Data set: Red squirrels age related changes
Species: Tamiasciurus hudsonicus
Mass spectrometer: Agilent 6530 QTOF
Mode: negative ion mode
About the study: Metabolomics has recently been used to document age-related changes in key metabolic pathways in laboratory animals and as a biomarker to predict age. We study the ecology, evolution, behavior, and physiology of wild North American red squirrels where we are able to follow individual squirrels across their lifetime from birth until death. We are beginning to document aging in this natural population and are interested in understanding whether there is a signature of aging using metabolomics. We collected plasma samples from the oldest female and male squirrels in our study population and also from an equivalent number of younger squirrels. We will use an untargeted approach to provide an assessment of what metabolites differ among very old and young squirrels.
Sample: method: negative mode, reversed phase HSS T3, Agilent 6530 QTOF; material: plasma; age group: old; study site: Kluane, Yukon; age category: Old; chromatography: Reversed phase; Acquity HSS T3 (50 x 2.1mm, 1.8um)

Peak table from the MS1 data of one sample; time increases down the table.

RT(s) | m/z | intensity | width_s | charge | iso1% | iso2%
33 | 740.847 | 9.1e3 | 2 | - | - | -
33 | 400.909 | 6.9e3 | 3 | - | - | -
33 | 199.069 | 5.8e3 | 4 | - | - | -
33 | 876.829 | 5.4e3 | 2 | - | - | -
33 | 332.921 | 5.2e3 | 3 | - | - | -
33 | 264.934 | 3.8e3 | 3 | - | - | -
33 | 281.073 | 3.0e3 | 3 | - | - | -
33 | 128.959 | 1.7e3 | 3 | - | - | -
34 | 376.903 | 8.8e3 | 4 | - | - | -
34 | 172.940 | 4.7e3 | 2 | - | - | -
35 | 346.817 | 1.1e4 | 2 | - | - | -
35 | 290.856 | 9.2e3 | 2 | - | - | -
35 | 344.820 | 8.6e3 | 2 | - | - | -
35 | 472.763 | 7.6e3 | 2 | - | - | -
35 | 414.804 | 7.4e3 | 2 | - | - | -
35 | 160.915 | 6.8e3 | 2 | - | - | -
35 | 530.721 | 6.0e3 | 2 | - | - | -
35 | 590.677 | 5.8e3 | 2 | - | - | -
35 | 348.815 | 5.7e3 | 2 | - | - | -
35 | 162.912 | 4.9e3 | 2 | - | - | -
35 | 540.749 | 4.8e3 | 2 | - | - | -
35 | 470.765 | 4.5e3 | 2 | - | - | -
35 | 600.704 | 4.4e3 | 2 | - | - | -
35 | 474.761 | 4.4e3 | 2 | - | - | -
35 | 532.718 | 4.1e3 | 2 | - | - | -
35 | 542.746 | 3.4e3 | 2 | - | - | -
35 | 416.804 | 3.1e3 | 2 | - | - | -
35 | 131.082 | 2.3e3 | 6 | - | - | -
35 | 488.744 | 2.2e3 | 2 | - | - | -
35 | 210.842 | 1.1e4 | 2 | - | - | -
35 | 462.736 | 6.3e3 | 2 | - | - | -
35 | 404.776 | 5.0e3 | 2 | - | - | -
35 | 96.922 | 4.8e3 | 2 | - | - | -
35 | 402.779 | 3.1e3 | 2 | - | - | -
36 | 208.845 | 8.1e3 | 2 | - | - | -
36 | 804.454 | 3.6e3 | 3 | - | - | -
37 | 202.979 | 1.0e4 | 3 | - | - | -
37 | 103.998 | 5.7e3 | 2 | - | - | -
37 | 552.741 | 2.1e3 | 3 | - | - | -
38 | 208.803 | 1.1e4 | 4 | - | - | -
38 | 260.939 | 1.0e4 | 3 | - | - | -
38 | 328.716 | 9.7e3 | 3 | - | - | -
38 | 123.969 | 9.4e3 | 3 | - | - | -
38 | 442.641 | 8.9e3 | 3 | - | - | -
38 | 560.561 | 8.9e3 | 3 | - | - | -
38 | 502.598 | 8.8e3 | 3 | - | - | -
38 | 444.638 | 8.4e3 | 3 | - | - | -
38 | 384.679 | 8.1e3 | 3 | - | - | -
38 | 212.797 | 7.5e3 | 4 | - | - | -
38 | 386.676 | 7.3e3 | 3 | - | - | -
38 | 272.753 | 7.1e3 | 3 | - | - | -
38 | 562.559 | 7.0e3 | 3 | - | - | -
38 | 154.840 | 6.5e3 | 4 | - | - | -
38 | 324.722 | 6.4e3 | 3 | - | - | -
38 | 446.635 | 6.4e3 | 3 | - | - | -
38 | 500.603 | 6.3e3 | 3 | - | - | -
38 | 796.407 | 6.1e3 | 3 | - | - | -
38 | 504.596 | 5.6e3 | 3 | - | - | -
38 | 558.565 | 5.3e3 | 3 | - | - | -
38 | 388.674 | 4.1e3 | 3 | - | - | -
38 | 354.111 | 3.9e3 | 2 | - | - | -
38 | 564.556 | 3.8e3 | 3 | - | - | -
38 | 382.680 | 3.5e3 | 3 | - | - | -
38 | 131.041 | 3.2e3 | 2 | - | - | -
38 | 284.734 | 3.1e3 | 3 | - | - | -
38 | 440.643 | 3.0e3 | 3 | - | - | -
38 | 318.899 | 2.6e3 | 3 | - | - | -
38 | 506.594 | 2.5e3 | 3 | - | - | -
38 | 494.779 | 2.5e3 | 3 | - | - | -
38 | 119.908 | 2.5e3 | 3 | - | - | -
38 | 498.605 | 2.2e3 | 3 | - | - | -
38 | 286.730 | 2.1e3 | 3 | - | - | -
38 | 556.568 | 1.7e3 | 2 | - | - | -
38 | 181.924 | 1.7e3 | 3 | - | - | -
38 | 164.999 | 1.2e4 | 3 | - | - | -
38 | 210.023 | 8.4e3 | 4 | - | - | -
38 | 128.980 | 6.5e3 | 4 | - | - | -
38 | 258.941 | 5.9e3 | 3 | - | - | -
38 | 232.005 | 4.2e3 | 4 | - | - | -
38 | 330.713 | 3.5e3 | 3 | - | - | -
39 | 74.975 | 2.3e3 | 3 | - | - | -
40 | 116.980 | 2.0e3 | 3 | - | - | -
41 | 173.050 | 4.5e3 | 3 | - | - | -
41 | 893.069 | 3.6e3 | 3 | 1 | 39 | -
41 | 264.059 | 1.2e4 | 3 | - | - | -
41 | 387.114 | 1.1e4 | 2 | - | - | -
41 | 837.114 | 1.0e4 | 3 | 1 | 32 | -
41 | 835.117 | 9.5e3 | 3 | - | - | -
41 | 115.004 | 9.4e3 | 3 | - | - | -
41 | 199.037 | 8.7e3 | 4 | - | - | -
41 | 759.149 | 8.4e3 | 3 | - | - | -
41 | 628.153 | 8.3e3 | 2 | - | - | -
41 | 243.062 | 8.2e3 | 4 | - | - | -
41 | 475.130 | 8.2e3 | 2 | - | - | -
41 | 606.172 | 7.8e3 | 2 | - | - | -
41 | 207.049 | 6.2e3 | 3 | - | - | -
41 | 228.081 | 6.0e3 | 3 | - | - | -
41 | 761.146 | 5.7e3 | 3 | 1 | 29 | -
41 | 341.109 | 5.5e3 | 3 | - | - | -
41 | 895.072 | 5.2e3 | 3 | - | - | -
